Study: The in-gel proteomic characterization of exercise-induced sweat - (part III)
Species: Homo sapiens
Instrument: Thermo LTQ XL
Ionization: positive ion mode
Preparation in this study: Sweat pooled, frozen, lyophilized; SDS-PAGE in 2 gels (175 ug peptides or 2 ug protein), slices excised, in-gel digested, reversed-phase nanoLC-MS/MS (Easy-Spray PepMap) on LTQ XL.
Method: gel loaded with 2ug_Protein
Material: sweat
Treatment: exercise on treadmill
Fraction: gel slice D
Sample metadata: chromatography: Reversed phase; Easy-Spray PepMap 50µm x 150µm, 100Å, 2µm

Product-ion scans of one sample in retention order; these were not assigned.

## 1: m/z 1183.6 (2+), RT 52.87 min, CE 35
841.4 ... 9
940.5 ... 8
954.6 ... 10
1053.5 ... 16
1313.8 ... 100
1314.9 ... 39
1426.9 ... 33
1427.9 ... 17
1525.8 ... 10
1640.9 ... 9

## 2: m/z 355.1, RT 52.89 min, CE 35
267.0 ... 100
269.0 ... 1
284.4 ... 2
285.0 ... 13
313.6 ... 1
337.2 ... 4
339.1 ... 4

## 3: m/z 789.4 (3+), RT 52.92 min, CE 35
574.4 ... 16
657.5 ... 24
675.4 ... 15
897.1 ... 24
940.4 ... 18
1010.8 ... 100
1053.5 ... 35
1067.0 ... 85
1067.7 ... 31
1110.9 ... 27

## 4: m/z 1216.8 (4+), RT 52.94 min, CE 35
1194.7 ... 44
1197.0 ... 39
1198.6 ... 100
1249.7 ... 42
1375.9 ... 28
1418.9 ... 35
1426.1 ... 31
1480.1 ... 34
1529.2 ... 40
1587.6 ... 30

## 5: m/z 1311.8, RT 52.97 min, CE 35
965.1 ... 50
1144.9 ... 45
1194.8 ... 54
1212.2 ... 45
1229.1 ... 43
1254.5 ... 64
1261.7 ... 51
1285.5 ... 53
1291.6 ... 100
1294.0 ... 42

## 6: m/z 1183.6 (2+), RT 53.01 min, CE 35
841.5 ... 12
940.4 ... 10
1053.5 ... 26
1313.7 ... 100
1314.8 ... 42
1426.7 ... 26
1427.3 ... 13
1428.0 ... 13
1525.9 ... 9
1640.9 ... 8

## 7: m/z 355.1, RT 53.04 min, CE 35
266.9 ... 100
269.1 ... 1
284.9 ... 15
336.5 ... 1
337.2 ... 3
339.1 ... 5

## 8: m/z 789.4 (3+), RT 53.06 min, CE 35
657.4 ... 28
759.0 ... 18
771.1 ... 17
897.1 ... 21
1010.7 ... 100
1053.5 ... 49
1054.5 ... 21
1067.1 ... 94
1110.5 ... 19
1111.1 ... 26

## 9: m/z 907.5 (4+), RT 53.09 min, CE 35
780.5 ... 42
834.0 ... 24
834.6 ... 24
890.3 ... 30
943.5 ... 21
949.7 ... 24
950.4 ... 100
1144.5 ... 18
1201.4 ... 48
1250.4 ... 42

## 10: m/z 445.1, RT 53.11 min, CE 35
331.1 ... 4
341.0 ... 24
351.1 ... 4
385.7 ... 6
404.0 ... 3
409.1 ... 3
425.1 ... 5
426.4 ... 7
427.1 ... 22
429.0 ... 100

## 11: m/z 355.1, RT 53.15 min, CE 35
267.0 ... 100
269.0 ... 2
284.4 ... 2
285.0 ... 14
336.5 ... 1
337.1 ... 3
339.0 ... 3

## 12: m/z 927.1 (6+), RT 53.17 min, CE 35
780.2 ... 60
903.9 ... 100
957.9 ... 47
968.6 ... 56
1138.4 ... 47
1144.2 ... 53
1157.6 ... 48
1182.0 ... 49
1196.7 ... 65
1201.4 ... 80

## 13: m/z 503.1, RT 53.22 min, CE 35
221.0 ... 10
281.0 ... 100
298.6 ... 10
341.1 ... 14
409.1 ... 6
415.0 ... 37
444.0 ... 5
457.1 ... 3
484.2 ... 9
485.1 ... 26

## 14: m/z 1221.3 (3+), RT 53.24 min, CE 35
1026.8 ... 34
1128.5 ... 64
1164.4 ... 30
1192.2 ... 35
1197.4 ... 30
1200.0 ... 41
1441.2 ... 100
1513.0 ... 66
1535.5 ... 29
1633.0 ... 43

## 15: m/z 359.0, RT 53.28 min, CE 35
268.0 ... 7
268.9 ... 10
270.1 ... 20
271.1 ... 7
300.0 ... 5
317.4 ... 6
327.0 ... 13
340.4 ... 15
341.0 ... 100
343.1 ... 5

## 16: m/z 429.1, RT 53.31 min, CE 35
209.0 ... 1
319.0 ... 5
335.1 ... 1
340.9 ... 100
357.8 ... 2
358.8 ... 8
387.8 ... 1
393.0 ... 2
410.2 ... 2
411.1 ... 6

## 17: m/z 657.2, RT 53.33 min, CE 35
204.0 ... 38
274.2 ... 25
366.2 ... 100
543.0 ... 25
597.6 ... 16
610.8 ... 13
621.0 ... 19
636.8 ... 19
638.7 ... 54
639.6 ... 31

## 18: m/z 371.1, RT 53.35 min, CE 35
129.1 ... 4
277.2 ... 7
283.2 ... 4
312.1 ... 3
325.2 ... 3
329.8 ... 4
351.2 ... 2
352.8 ... 27
354.3 ... 8
355.1 ... 100

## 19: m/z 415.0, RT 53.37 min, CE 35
301.0 ... 2
320.9 ... 3
327.0 ... 100
344.1 ... 2
344.7 ... 11
369.2 ... 3
386.3 ... 2
396.3 ... 8
397.1 ... 19
399.0 ... 4

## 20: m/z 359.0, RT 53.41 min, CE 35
267.9 ... 9
269.0 ... 19
270.1 ... 27
271.0 ... 8
288.0 ... 5
327.1 ... 8
339.0 ... 5
340.3 ... 13
341.0 ... 100
342.1 ... 5

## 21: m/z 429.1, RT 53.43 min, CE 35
209.0 ... 2
318.4 ... 2
319.1 ... 5
341.1 ... 100
358.6 ... 8
385.1 ... 2
388.1 ... 2
408.8 ... 2
410.1 ... 3
411.0 ... 8

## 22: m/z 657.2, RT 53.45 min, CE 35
204.1 ... 33
274.1 ... 29
366.2 ... 100
542.8 ... 25
597.4 ... 22
598.1 ... 26
620.8 ... 29
621.5 ... 20
638.4 ... 52
639.1 ... 100

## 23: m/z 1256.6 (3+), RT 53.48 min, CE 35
695.5 ... 6
1238.6 ... 3
1422.0 ... 7
1528.1 ... 100
1528.9 ... 19
1584.7 ... 12
1585.5 ... 6
1635.1 ... 15
1685.7 ... 18
1686.4 ... 7

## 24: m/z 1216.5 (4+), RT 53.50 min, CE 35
1111.9 ... 100
1120.9 ... 53
1171.0 ... 61
1193.8 ... 83
1198.1 ... 73
1198.8 ... 49
1201.3 ... 56
1308.8 ... 74
1409.6 ... 48
1444.8 ... 87

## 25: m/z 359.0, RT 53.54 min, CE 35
268.1 ... 5
269.1 ... 16
270.1 ... 19
271.1 ... 16
286.8 ... 5
313.1 ... 5
327.1 ... 9
340.3 ... 14
341.0 ... 100
358.8 ... 11

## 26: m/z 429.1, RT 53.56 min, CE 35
208.9 ... 2
315.1 ... 2
319.0 ... 5
341.0 ... 100
357.7 ... 4
358.7 ... 11
385.3 ... 3
393.0 ... 1
410.3 ... 5
411.1 ... 8

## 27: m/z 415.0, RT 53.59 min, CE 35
301.0 ... 3
321.1 ... 5
327.0 ... 100
344.7 ... 12
355.1 ... 2
371.0 ... 2
396.2 ... 6
397.1 ... 12
399.1 ... 3
415.1 ... 2

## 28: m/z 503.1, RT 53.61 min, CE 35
221.1 ... 8
281.0 ... 100
298.4 ... 8
340.9 ... 11
415.1 ... 21
444.1 ... 5
459.3 ... 6
467.0 ... 5
484.2 ... 8
485.0 ... 26

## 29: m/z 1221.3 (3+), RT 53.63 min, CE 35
780.6 ... 100
1057.6 ... 78
1128.4 ... 98
1161.4 ... 71
1163.3 ... 90
1177.5 ... 86
1181.5 ... 79
1326.8 ... 92
1404.6 ... 68
1418.9 ... 67

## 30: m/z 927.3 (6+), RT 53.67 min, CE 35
758.5 ... 63
858.5 ... 62
882.3 ... 74
900.4 ... 89
903.7 ... 61
968.6 ... 55
1138.4 ... 62
1144.4 ... 70
1157.9 ... 100
1201.4 ... 88

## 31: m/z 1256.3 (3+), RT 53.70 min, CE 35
1236.3 ... 5
1422.0 ... 8
1479.7 ... 5
1527.8 ... 34
1528.4 ... 100
1584.6 ... 12
1585.3 ... 5
1635.5 ... 21
1685.7 ... 6
1686.3 ... 15

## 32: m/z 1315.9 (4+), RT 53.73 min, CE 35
1008.1 ... 45
1297.3 ... 46
1338.9 ... 85
1423.7 ... 46
1459.0 ... 100
1570.8 ... 63
1597.2 ... 42
1652.8 ... 41
1691.2 ... 51
1897.2 ... 51

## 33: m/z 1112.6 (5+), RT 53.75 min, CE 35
952.8 ... 46
959.1 ... 37
1171.7 ... 41
1196.4 ... 44
1201.5 ... 59
1202.4 ... 39
1225.1 ... 100
1253.6 ... 41
1437.6 ... 54
1438.7 ... 40

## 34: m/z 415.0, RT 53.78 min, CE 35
301.0 ... 2
320.9 ... 2
327.0 ... 100
344.6 ... 8
371.0 ... 2
395.0 ... 2
396.4 ... 8
397.1 ... 14
398.7 ... 2
399.3 ... 3

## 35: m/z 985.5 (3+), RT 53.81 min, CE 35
661.5 ... 38
911.5 ... 49
932.7 ... 100
955.8 ... 34
958.2 ... 32
967.5 ... 65
1080.9 ... 42
1198.2 ... 33
1244.1 ... 31
1391.3 ... 30

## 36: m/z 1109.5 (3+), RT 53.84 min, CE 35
889.8 ... 43
1063.5 ... 68
1090.4 ... 100
1091.5 ... 46
1095.6 ... 65
1193.2 ... 75
1226.5 ... 58
1276.2 ... 57
1364.0 ... 36
1429.4 ... 39

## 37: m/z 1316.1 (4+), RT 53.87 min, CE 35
1105.1 ... 63
1275.1 ... 57
1281.5 ... 100
1287.9 ... 52
1296.3 ... 88
1297.7 ... 77
1298.6 ... 43
1557.3 ... 51
1564.1 ... 54
1778.1 ... 63

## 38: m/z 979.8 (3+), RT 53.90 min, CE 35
812.7 ... 51
922.4 ... 57
943.4 ... 57
953.1 ... 54
955.4 ... 100
962.5 ... 58
1104.1 ... 55
1104.7 ... 47
1125.4 ... 50
1160.9 ... 52

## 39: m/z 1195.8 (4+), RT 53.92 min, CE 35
1015.4 ... 62
1016.2 ... 26
1088.6 ... 29
1133.5 ... 20
1162.4 ... 21
1181.9 ... 20
1302.6 ... 41
1376.4 ... 69
1478.7 ... 100
1530.2 ... 23

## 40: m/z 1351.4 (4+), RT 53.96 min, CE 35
1201.4 ... 37
1278.6 ... 100
1322.0 ... 39
1432.1 ... 76
1480.1 ... 88
1485.7 ... 52
1583.0 ... 69
1700.8 ... 60
1701.7 ... 45
1964.5 ... 37

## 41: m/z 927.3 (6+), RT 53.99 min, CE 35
780.4 ... 54
858.5 ... 32
900.3 ... 42
903.8 ... 56
964.2 ... 31
972.9 ... 31
1009.0 ... 35
1144.4 ... 42
1196.8 ... 38
1201.4 ... 100

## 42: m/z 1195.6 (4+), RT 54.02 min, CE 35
1015.1 ... 56
1089.4 ... 29
1133.6 ... 52
1136.0 ... 39
1173.3 ... 35
1181.7 ... 27
1302.0 ... 100
1375.5 ... 41
1426.0 ... 51
1478.3 ... 62

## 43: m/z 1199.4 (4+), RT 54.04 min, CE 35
1015.3 ... 66
1088.9 ... 80
1118.2 ... 38
1181.6 ... 43
1309.2 ... 50
1346.3 ... 36
1369.8 ... 37
1379.9 ... 35
1483.4 ... 100
1517.4 ... 46

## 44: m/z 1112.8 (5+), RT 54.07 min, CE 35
959.4 ... 64
1053.3 ... 82
1171.5 ... 61
1196.2 ... 68
1201.6 ... 75
1224.9 ... 100
1253.0 ... 47
1253.7 ... 44
1332.8 ... 45
1437.7 ... 59

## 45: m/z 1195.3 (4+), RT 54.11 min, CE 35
1015.3 ... 33
1088.5 ... 36
1178.7 ... 19
1179.3 ... 20
1180.9 ... 44
1299.6 ... 23
1302.3 ... 36
1375.9 ... 59
1478.0 ... 100
1682.8 ... 19

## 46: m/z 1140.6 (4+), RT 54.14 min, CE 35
752.4 ... 100
865.5 ... 56
978.6 ... 49
1171.4 ... 32
1188.9 ... 43
1194.7 ... 38
1270.3 ... 44
1329.6 ... 43
1501.7 ... 43
1614.8 ... 32

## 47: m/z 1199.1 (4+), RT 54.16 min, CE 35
1088.8 ... 27
1143.4 ... 31
1181.9 ... 52
1262.8 ... 33
1331.7 ... 24
1383.6 ... 54
1483.2 ... 100
1483.9 ... 57
1517.2 ... 43
1612.8 ... 23

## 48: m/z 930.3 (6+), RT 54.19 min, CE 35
758.6 ... 74
896.8 ... 56
906.8 ... 100
911.5 ... 91
913.2 ... 55
1016.3 ... 46
1037.6 ... 56
1134.0 ... 46
1200.9 ... 93
1205.5 ... 99

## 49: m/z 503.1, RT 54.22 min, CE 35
221.1 ... 7
281.1 ... 100
298.9 ... 6
341.1 ... 13
415.0 ... 26
457.2 ... 5
459.0 ... 8
466.4 ... 5
484.4 ... 7
485.1 ... 28

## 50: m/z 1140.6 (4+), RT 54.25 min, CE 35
752.4 ... 100
865.5 ... 75
978.6 ... 59
1188.9 ... 41
1194.9 ... 41
1232.6 ... 43
1270.2 ... 36
1501.7 ... 37
1526.5 ... 66
1614.8 ... 53

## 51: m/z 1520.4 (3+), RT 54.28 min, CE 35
1199.1 ... 40
1430.9 ... 47
1432.4 ... 68
1473.2 ... 43
1615.8 ... 93
1660.0 ... 100
1672.2 ... 41
1791.4 ... 48
1830.2 ... 40
1904.6 ... 37

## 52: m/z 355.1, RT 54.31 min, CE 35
267.0 ... 100
269.1 ... 1
284.9 ... 13
313.9 ... 1
337.0 ... 4
339.1 ... 5

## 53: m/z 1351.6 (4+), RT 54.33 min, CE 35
1055.1 ... 43
1304.4 ... 52
1332.4 ... 40
1336.6 ... 40
1408.0 ... 98
1432.0 ... 100
1486.0 ... 52
1514.2 ... 64
1607.7 ... 55
1701.5 ... 67

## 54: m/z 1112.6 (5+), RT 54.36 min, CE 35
1053.2 ... 79
1171.7 ... 24
1196.2 ... 33
1202.6 ... 25
1224.9 ... 30
1269.0 ... 22
1281.7 ... 100
1338.4 ... 23
1343.8 ... 33
1438.2 ... 35

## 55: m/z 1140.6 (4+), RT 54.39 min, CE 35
752.5 ... 100
865.5 ... 68
978.7 ... 39
1110.0 ... 38
1118.4 ... 31
1227.8 ... 29
1232.9 ... 44
1313.7 ... 42
1501.6 ... 46
1526.6 ... 56

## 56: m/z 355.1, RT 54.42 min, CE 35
267.0 ... 100
269.0 ... 2
284.4 ... 3
285.1 ... 12
336.5 ... 1
337.1 ... 3
338.6 ... 2
339.3 ... 4

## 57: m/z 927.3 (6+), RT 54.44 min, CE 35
758.6 ... 49
881.4 ... 60
903.6 ... 65
968.8 ... 49
973.0 ... 58
1129.5 ... 77
1138.2 ... 54
1144.5 ... 87
1158.0 ... 60
1201.4 ... 100

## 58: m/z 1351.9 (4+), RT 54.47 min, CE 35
1064.4 ... 94
1206.0 ... 84
1249.4 ... 65
1278.7 ... 60
1324.6 ... 69
1333.3 ... 65
1479.5 ... 47
1590.2 ... 45
1626.0 ... 93
1729.3 ... 100

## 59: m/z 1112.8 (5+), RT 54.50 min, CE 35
951.2 ... 50
958.8 ... 65
1045.6 ... 47
1053.3 ... 85
1196.4 ... 83
1201.5 ... 75
1253.4 ... 65
1281.3 ... 100
1329.1 ... 45
1334.6 ... 51

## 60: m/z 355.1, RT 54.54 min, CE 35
267.0 ... 100
269.0 ... 1
284.9 ... 13
336.3 ... 1
337.2 ... 5
339.1 ... 4

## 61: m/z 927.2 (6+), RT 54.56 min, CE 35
858.3 ... 51
903.8 ... 54
968.5 ... 53
1034.1 ... 39
1110.7 ... 46
1129.3 ... 38
1138.4 ... 54
1179.5 ... 50
1196.8 ... 47
1201.3 ... 100

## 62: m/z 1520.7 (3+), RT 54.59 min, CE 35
1171.5 ... 60
1444.5 ... 58
1465.3 ... 58
1473.6 ... 71
1529.6 ... 100
1607.4 ... 54
1615.7 ... 70
1621.9 ... 70
1725.8 ... 65
1746.0 ... 86

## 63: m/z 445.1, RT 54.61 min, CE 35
341.2 ... 34
351.1 ... 11
385.5 ... 6
386.2 ... 7
401.1 ... 7
408.7 ... 6
426.2 ... 11
427.1 ... 31
428.5 ... 16
429.1 ... 100

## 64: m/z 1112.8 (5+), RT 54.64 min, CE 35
836.9 ... 74
958.9 ... 63
1053.5 ... 82
1167.1 ... 85
1196.4 ... 100
1224.6 ... 99
1225.3 ... 82
1253.1 ... 89
1334.8 ... 76
1343.8 ... 71

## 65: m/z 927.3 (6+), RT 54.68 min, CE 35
758.6 ... 61
780.1 ... 56
858.5 ... 55
897.0 ... 62
900.4 ... 67
904.0 ... 69
1144.3 ... 58
1157.9 ... 60
1179.6 ... 100
1201.2 ... 78

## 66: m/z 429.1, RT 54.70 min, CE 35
319.0 ... 6
334.1 ... 3
335.0 ... 2
341.0 ... 100
358.6 ... 8
369.3 ... 2
370.1 ... 2
384.9 ... 2
410.2 ... 4
411.2 ... 10

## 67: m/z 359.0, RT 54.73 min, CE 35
265.1 ... 6
269.1 ... 11
270.0 ... 16
271.0 ... 9
287.0 ... 4
318.1 ... 5
327.0 ... 11
338.6 ... 4
340.9 ... 100
343.0 ... 5

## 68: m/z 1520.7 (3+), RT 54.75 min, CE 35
1239.1 ... 41
1473.7 ... 42
1484.9 ... 46
1489.2 ... 76
1502.0 ... 44
1565.5 ... 58
1598.5 ... 51
1616.4 ... 100
1724.7 ... 70
1791.6 ... 42

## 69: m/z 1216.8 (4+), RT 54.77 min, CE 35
948.7 ... 31
1150.7 ... 62
1157.5 ... 39
1170.8 ... 31
1198.1 ... 61
1257.5 ... 100
1265.8 ... 35
1296.2 ... 64
1375.8 ... 36
1396.9 ... 32

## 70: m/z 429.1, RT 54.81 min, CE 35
319.0 ... 4
334.3 ... 3
335.2 ... 1
341.0 ... 100
358.1 ... 4
358.9 ... 7
369.0 ... 2
370.0 ... 2
410.3 ... 6
411.1 ... 9

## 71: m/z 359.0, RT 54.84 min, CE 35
268.0 ... 5
269.0 ... 9
270.0 ... 15
271.1 ... 7
302.0 ... 7
317.2 ... 6
327.0 ... 9
340.9 ... 100
342.0 ... 4
342.9 ... 5

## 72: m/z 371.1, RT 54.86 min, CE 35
129.1 ... 6
282.3 ... 5
283.1 ... 4
313.0 ... 2
324.9 ... 3
330.0 ... 9
351.2 ... 3
352.4 ... 6
353.1 ... 21
355.1 ... 100

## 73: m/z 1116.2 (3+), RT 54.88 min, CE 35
650.4 ... 60
1098.4 ... 47
1099.6 ... 46
1103.5 ... 71
1200.1 ... 40
1295.6 ... 56
1317.8 ... 100
1330.4 ... 36
1349.5 ... 40
1375.2 ... 34

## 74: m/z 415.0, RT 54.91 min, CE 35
327.0 ... 100
344.7 ... 12
355.1 ... 3
356.2 ... 2
358.1 ... 4
373.9 ... 3
395.1 ... 3
396.2 ... 12
397.0 ... 19
399.1 ... 4

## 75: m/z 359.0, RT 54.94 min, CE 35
268.9 ... 17
270.1 ... 14
271.1 ... 10
303.2 ... 5
315.1 ... 6
318.2 ... 7
322.9 ... 5
327.1 ... 10
341.0 ... 100
343.2 ... 5

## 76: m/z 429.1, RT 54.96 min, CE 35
318.9 ... 4
334.1 ... 5
335.1 ... 2
341.1 ... 100
357.9 ... 3
358.8 ... 6
370.1 ... 2
382.8 ... 2
410.2 ... 4
411.0 ... 8

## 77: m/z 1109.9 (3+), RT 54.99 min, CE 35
776.5 ... 91
943.6 ... 71
1047.0 ... 80
1090.5 ... 90
1091.8 ... 93
1093.5 ... 100
1172.6 ... 70
1177.8 ... 77
1191.9 ... 65
1343.5 ... 72

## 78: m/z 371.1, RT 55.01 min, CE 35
147.0 ... 4
240.7 ... 3
259.2 ... 3
277.2 ... 3
282.1 ... 4
327.8 ... 3
330.0 ... 5
352.4 ... 7
353.2 ... 20
355.1 ... 100

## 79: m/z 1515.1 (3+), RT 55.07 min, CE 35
1284.5 ... 27
1405.9 ... 39
1411.7 ... 31
1456.9 ... 28
1465.5 ... 100
1483.6 ... 59
1608.3 ... 91
1873.2 ... 28
1896.1 ... 43
1980.8 ... 30

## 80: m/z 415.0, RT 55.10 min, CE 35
321.2 ... 2
327.0 ... 100
344.8 ... 8
354.9 ... 3
368.9 ... 3
371.2 ... 2
374.1 ... 2
396.1 ... 7
397.1 ... 13
399.0 ... 6

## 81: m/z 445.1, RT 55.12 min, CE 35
341.1 ... 20
351.1 ... 4
386.0 ... 3
387.2 ... 3
398.8 ... 4
403.8 ... 4
409.4 ... 4
426.3 ... 5
427.0 ... 23
428.9 ... 100

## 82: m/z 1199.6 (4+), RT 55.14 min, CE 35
893.3 ... 59
956.9 ... 43
1096.4 ... 48
1111.1 ... 56
1144.3 ... 47
1172.2 ... 44
1177.2 ... 65
1182.1 ... 100
1483.7 ... 74
1872.9 ... 46

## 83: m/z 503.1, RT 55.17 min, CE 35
221.1 ... 7
265.0 ... 4
281.0 ... 100
298.8 ... 8
341.1 ... 10
409.1 ... 5
415.0 ... 19
444.0 ... 5
484.4 ... 16
485.2 ... 24

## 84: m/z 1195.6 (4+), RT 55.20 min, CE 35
1088.7 ... 54
1229.0 ... 65
1248.7 ... 100
1375.8 ... 55
1426.6 ... 60
1478.0 ... 86
1478.8 ... 47
1482.3 ... 57
1484.0 ... 75
1654.9 ... 55

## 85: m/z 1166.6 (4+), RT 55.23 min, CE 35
1015.3 ... 32
1153.2 ... 39
1244.3 ... 38
1301.9 ... 58
1317.7 ... 100
1318.5 ... 54
1439.6 ... 100
1440.3 ... 75
1473.3 ... 39
1683.7 ... 38

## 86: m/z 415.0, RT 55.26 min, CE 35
301.0 ... 4
321.0 ... 3
327.0 ... 100
344.6 ... 9
374.1 ... 3
378.9 ... 2
395.1 ... 2
396.3 ... 8
397.1 ... 15
399.1 ... 4

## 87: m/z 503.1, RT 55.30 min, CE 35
221.0 ... 9
281.1 ... 100
298.5 ... 5
341.1 ... 13
389.1 ... 5
415.1 ... 27
444.2 ... 5
467.2 ... 7
484.4 ... 17
485.1 ... 18

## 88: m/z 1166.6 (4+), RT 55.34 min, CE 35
1141.7 ... 19
1147.8 ... 18
1148.9 ... 36
1258.8 ... 34
1260.3 ... 22
1290.6 ... 22
1294.3 ... 18
1301.1 ... 21
1318.0 ... 43
1439.9 ... 100

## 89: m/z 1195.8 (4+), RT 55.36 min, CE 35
1006.2 ... 70
1015.4 ... 93
1133.7 ... 52
1136.8 ... 42
1173.0 ... 44
1218.0 ... 43
1266.5 ... 40
1375.9 ... 93
1426.8 ... 42
1478.5 ... 100

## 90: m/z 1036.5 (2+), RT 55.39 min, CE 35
759.8 ... 95
831.3 ... 66
1018.2 ... 100
1096.4 ... 97
1097.4 ... 43
1142.5 ... 43
1241.7 ... 71
1245.7 ... 52
1278.4 ... 49
1632.0 ... 53

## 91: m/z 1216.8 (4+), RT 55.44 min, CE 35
1097.1 ... 68
1129.3 ... 79
1195.0 ... 62
1196.6 ... 100
1263.3 ... 88
1348.6 ... 71
1352.8 ... 77
1400.5 ... 67
1438.1 ... 67
1717.3 ... 72

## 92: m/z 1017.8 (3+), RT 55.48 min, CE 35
922.9 ... 64
973.7 ... 79
996.8 ... 71
999.7 ... 67
1005.0 ... 100
1082.8 ... 56
1132.2 ... 82
1135.5 ... 64
1198.7 ... 61
1285.2 ... 55

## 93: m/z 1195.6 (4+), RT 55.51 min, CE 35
755.2 ... 34
1015.4 ... 61
1088.8 ... 41
1162.3 ... 43
1177.7 ... 61
1251.0 ... 33
1323.4 ... 33
1478.3 ... 100
1502.5 ... 41
1536.0 ... 41

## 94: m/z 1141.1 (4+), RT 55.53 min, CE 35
752.3 ... 100
864.9 ... 40
1113.8 ... 54
1116.8 ... 31
1123.1 ... 27
1232.3 ... 58
1247.1 ... 30
1260.2 ... 31
1270.2 ... 34
1567.2 ... 30

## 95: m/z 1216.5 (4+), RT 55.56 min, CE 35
952.2 ... 81
1104.3 ... 69
1119.8 ... 58
1123.1 ... 79
1136.1 ... 57
1190.6 ... 73
1200.6 ... 100
1420.5 ... 59
1467.8 ... 61
1522.2 ... 99

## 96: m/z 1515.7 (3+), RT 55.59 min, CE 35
1119.5 ... 34
1411.6 ... 39
1433.4 ... 40
1482.8 ... 50
1497.1 ... 45
1623.7 ... 84
1719.6 ... 42
1740.4 ... 44
1769.9 ... 100
1892.8 ... 44

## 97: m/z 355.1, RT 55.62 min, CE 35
267.0 ... 100
269.0 ... 2
284.8 ... 16
313.9 ... 2
336.3 ... 2
337.1 ... 4
339.1 ... 5

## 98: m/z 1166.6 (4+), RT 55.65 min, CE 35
1139.3 ... 56
1206.8 ... 65
1218.6 ... 33
1258.9 ... 39
1301.6 ... 100
1304.6 ... 74
1318.0 ... 60
1380.2 ... 33
1387.5 ... 39
1439.8 ... 76

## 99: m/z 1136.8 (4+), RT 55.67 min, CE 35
649.4 ... 24
1001.7 ... 100
1110.1 ... 45
1178.7 ... 28
1188.7 ... 37
1197.7 ... 31
1206.7 ... 31
1230.3 ... 30
1291.5 ... 45
1441.0 ... 32

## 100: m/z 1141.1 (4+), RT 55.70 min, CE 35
752.5 ... 86
797.2 ... 52
978.6 ... 51
1114.9 ... 48
1122.9 ... 49
1125.3 ... 51
1195.5 ... 55
1207.9 ... 100
1208.9 ... 84
1212.6 ... 52

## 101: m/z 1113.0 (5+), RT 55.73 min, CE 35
958.9 ... 100
1049.9 ... 43
1053.0 ... 49
1053.7 ... 62
1167.1 ... 39
1171.2 ... 48
1201.8 ... 70
1225.1 ... 73
1281.9 ... 51
1438.7 ... 43

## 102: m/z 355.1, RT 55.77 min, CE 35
267.0 ... 100
269.0 ... 1
284.8 ... 15
313.5 ... 1
336.7 ... 4
337.6 ... 1
339.1 ... 4

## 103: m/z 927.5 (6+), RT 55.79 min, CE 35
758.4 ... 33
900.4 ... 40
903.7 ... 54
910.9 ... 57
968.4 ... 34
972.9 ... 52
1009.0 ... 38
1129.7 ... 45
1201.4 ... 100
1296.8 ... 41

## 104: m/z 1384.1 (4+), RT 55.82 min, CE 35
1311.0 ... 56
1340.7 ... 61
1351.7 ... 100
1361.1 ... 41
1405.9 ... 44
1443.6 ... 75
1469.4 ... 40
1526.5 ... 71
1853.0 ... 45
1948.6 ... 38

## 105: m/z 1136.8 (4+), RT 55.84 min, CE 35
736.4 ... 93
849.4 ... 39
1039.1 ... 40
1110.5 ... 62
1119.7 ... 38
1195.6 ... 47
1233.1 ... 51
1270.5 ... 100
1330.8 ... 44
1527.1 ... 49

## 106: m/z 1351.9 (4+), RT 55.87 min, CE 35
1106.6 ... 44
1194.8 ... 39
1206.2 ... 48
1274.3 ... 84
1278.6 ... 75
1317.9 ... 100
1413.4 ... 44
1692.5 ... 41
1702.6 ... 37
1882.9 ... 35

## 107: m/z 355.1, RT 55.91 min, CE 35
267.0 ... 100
269.0 ... 1
284.8 ... 15
336.3 ... 6
337.1 ... 4
338.6 ... 2
339.2 ... 3

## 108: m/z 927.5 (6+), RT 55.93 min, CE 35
758.5 ... 75
780.2 ... 60
900.2 ... 57
903.8 ... 73
911.5 ... 58
957.6 ... 55
1144.5 ... 88
1158.1 ... 62
1179.7 ... 62
1201.6 ... 100

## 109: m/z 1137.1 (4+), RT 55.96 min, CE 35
736.3 ... 82
962.4 ... 36
1101.6 ... 31
1105.6 ... 29
1110.4 ... 100
1118.7 ... 30
1119.9 ... 47
1153.7 ... 39
1413.0 ... 32
1527.1 ... 36

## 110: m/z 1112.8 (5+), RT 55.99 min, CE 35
951.4 ... 64
958.8 ... 72
1053.0 ... 99
1143.4 ... 55
1196.5 ... 85
1201.3 ... 100
1224.9 ... 72
1253.2 ... 62
1258.6 ... 58
1281.6 ... 68

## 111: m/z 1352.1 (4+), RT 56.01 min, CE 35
1218.4 ... 25
1237.1 ... 34
1279.9 ... 45
1309.5 ... 32
1318.5 ... 31
1333.9 ... 48
1430.1 ... 100
1431.8 ... 27
1479.7 ... 32
1711.5 ... 29

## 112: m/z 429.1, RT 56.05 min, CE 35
208.9 ... 1
319.1 ... 5
335.1 ... 2
341.0 ... 100
358.0 ... 6
358.9 ... 7
385.3 ... 2
388.0 ... 2
410.4 ... 6
411.1 ... 9

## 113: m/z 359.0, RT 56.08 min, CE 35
267.9 ... 5
269.1 ... 15
270.0 ... 19
270.9 ... 11
317.9 ... 4
327.1 ... 8
340.4 ... 10
341.1 ... 100
343.0 ... 5
358.9 ... 4

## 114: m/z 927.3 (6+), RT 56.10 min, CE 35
780.2 ... 55
858.1 ... 59
903.7 ... 60
911.0 ... 75
957.5 ... 70
968.3 ... 100
1138.3 ... 69
1179.6 ... 79
1196.8 ... 68
1201.3 ... 85

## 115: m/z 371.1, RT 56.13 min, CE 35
259.0 ... 4
281.2 ... 4
282.1 ... 5
283.1 ... 3
329.9 ... 4
335.1 ... 6
351.1 ... 3
352.3 ... 9
353.1 ... 33
355.0 ... 100

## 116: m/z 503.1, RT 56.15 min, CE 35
221.2 ... 13
281.1 ... 100
298.8 ... 6
341.0 ... 11
415.1 ... 34
443.9 ... 6
466.9 ... 6
484.3 ... 11
485.1 ... 31
486.0 ... 6

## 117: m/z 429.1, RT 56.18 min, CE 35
319.0 ... 5
334.3 ... 1
341.1 ... 100
358.0 ... 6
358.7 ... 5
370.1 ... 1
384.9 ... 1
387.9 ... 1
410.2 ... 4
411.1 ... 7

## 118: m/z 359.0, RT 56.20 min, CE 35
264.9 ... 4
268.1 ... 7
269.2 ... 10
270.1 ... 15
271.0 ... 6
285.2 ... 5
299.1 ... 5
327.0 ... 6
341.0 ... 100
343.0 ... 6
